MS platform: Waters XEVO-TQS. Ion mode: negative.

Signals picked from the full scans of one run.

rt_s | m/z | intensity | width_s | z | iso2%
369 | 213.414 | 3.0e6 | 14 | - | -
369 | 137.976 | 2.8e6 | 61 | - | -
371 | 62.021 | 1.3e7 | 102 | - | -
371 | 323.552 | 1.1e7 | 18 | - | -
371 | 138.105 | 3.7e6 | 47 | - | -
371 | 118.956 | 3.6e6 | 14 | - | -
371 | 212.518 | 3.0e6 | 22 | - | -
371 | 316.573 | 2.7e6 | 22 | - | -
371 | 137.656 | 2.6e6 | 16 | - | -
373 | 323.104 | 1.4e7 | 18 | - | -
373 | 323.040 | 1.4e7 | 18 | - | -
373 | 323.488 | 1.1e7 | 20 | - | -
373 | 323.681 | 8.1e6 | 16 | - | -
373 | 323.745 | 5.6e6 | 14 | - | -
373 | 213.222 | 4.2e6 | 27 | - | -
373 | 212.774 | 3.8e6 | 47 | - | -
373 | 179.346 | 3.3e6 | 12 | - | -
373 | 226.349 | 3.0e6 | 14 | - | -
375 | 61.957 | 1.4e7 | 96 | - | -
375 | 61.637 | 1.3e7 | 104 | - | -
375 | 212.902 | 5.1e6 | 43 | - | -
375 | 168.395 | 3.8e6 | 16 | - | -
375 | 247.481 | 3.6e6 | 12 | - | -
375 | 247.993 | 3.4e6 | 10 | - | -
377 | 62.085 | 1.3e7 | 102 | - | -
377 | 323.360 | 1.3e7 | 18 | - | -
377 | 322.784 | 1.2e7 | 20 | - | -
377 | 322.720 | 1.2e7 | 22 | - | -
377 | 323.424 | 1.0e7 | 18 | - | -
377 | 322.656 | 9.7e6 | 22 | - | -
377 | 323.616 | 8.8e6 | 18 | - | -
377 | 158.277 | 6.1e6 | 18 | - | -
377 | 225.133 | 6.1e6 | 31 | - | -
377 | 248.057 | 5.7e6 | 16 | - | -
377 | 212.838 | 5.2e6 | 31 | - | -
377 | 226.413 | 4.3e6 | 45 | - | -
377 | 213.286 | 3.5e6 | 37 | - | -
379 | 314.140 | 1.3e7 | 10 | - | -
379 | 314.332 | 1.2e7 | 10 | - | -
379 | 314.524 | 1.1e7 | 8 | - | -
